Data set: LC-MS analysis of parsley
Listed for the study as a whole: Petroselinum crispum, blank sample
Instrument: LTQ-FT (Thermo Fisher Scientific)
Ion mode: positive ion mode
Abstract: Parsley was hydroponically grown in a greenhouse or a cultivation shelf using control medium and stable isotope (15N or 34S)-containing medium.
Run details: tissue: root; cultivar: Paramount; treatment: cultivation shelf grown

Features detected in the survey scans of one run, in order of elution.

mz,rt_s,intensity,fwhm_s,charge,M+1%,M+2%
578.2530,3801,6.4e4,17,1,33,-
387.2277,3802,4.4e4,19,1,25,-
614.3433,3802,3.5e4,14,-,-,-
552.9105,3802,2.9e4,8,-,-,-
610.2790,3804,1.1e5,15,1,29,-
352.2381,3804,4.0e4,14,1,20,-
741.2824,3811,1.3e5,20,1,35,8
816.3151,3823,4.8e4,45,1,37,-
614.3359,3824,3.2e4,7,-,-,-
628.2894,3828,4.5e4,19,1,30,8
392.2065,3832,3.2e4,17,1,21,29
405.2380,3845,4.6e4,25,1,23,-
614.3058,3855,2.9e4,13,-,-,-
641.2015,3860,3.4e4,23,1,36,-
577.2389,3866,6.3e4,24,1,32,-
614.3239,3877,3.5e4,11,-,-,-
445.3059,3877,3.4e4,12,1,29,-
552.8933,3877,3.0e4,11,-,-,-
691.1125,3877,2.9e4,11,-,-,-
725.2886,3879,9.7e4,16,1,38,6
273.1305,3879,3.6e4,9,1,23,-
241.1587,3881,5.6e4,14,1,18,-
614.3103,3881,5.0e4,31,-,-,-
552.8811,3881,4.1e4,31,-,-,-
759.3705,3881,4.1e4,13,1,56,-
371.2803,3882,9.8e4,12,1,22,-
273.1307,3882,4.1e4,7,1,20,-
691.0970,3882,4.0e4,22,-,-,-
362.1783,3882,3.9e4,16,1,19,-
614.3447,3884,4.2e4,11,-,-,-
439.3569,3889,5.3e4,15,1,27,-
360.2354,3891,6.0e4,13,1,25,-
298.2164,3891,5.9e4,13,1,19,-
614.3426,3897,3.1e4,12,-,-,-
552.9109,3897,2.9e4,10,-,-,-
614.3312,3914,2.8e4,21,-,-,-
614.3058,3916,2.8e4,21,-,-,-
611.2809,3924,3.0e4,20,1,32,-
725.2884,3931,4.9e4,16,1,36,9
469.1886,3945,7.4e4,19,1,23,-
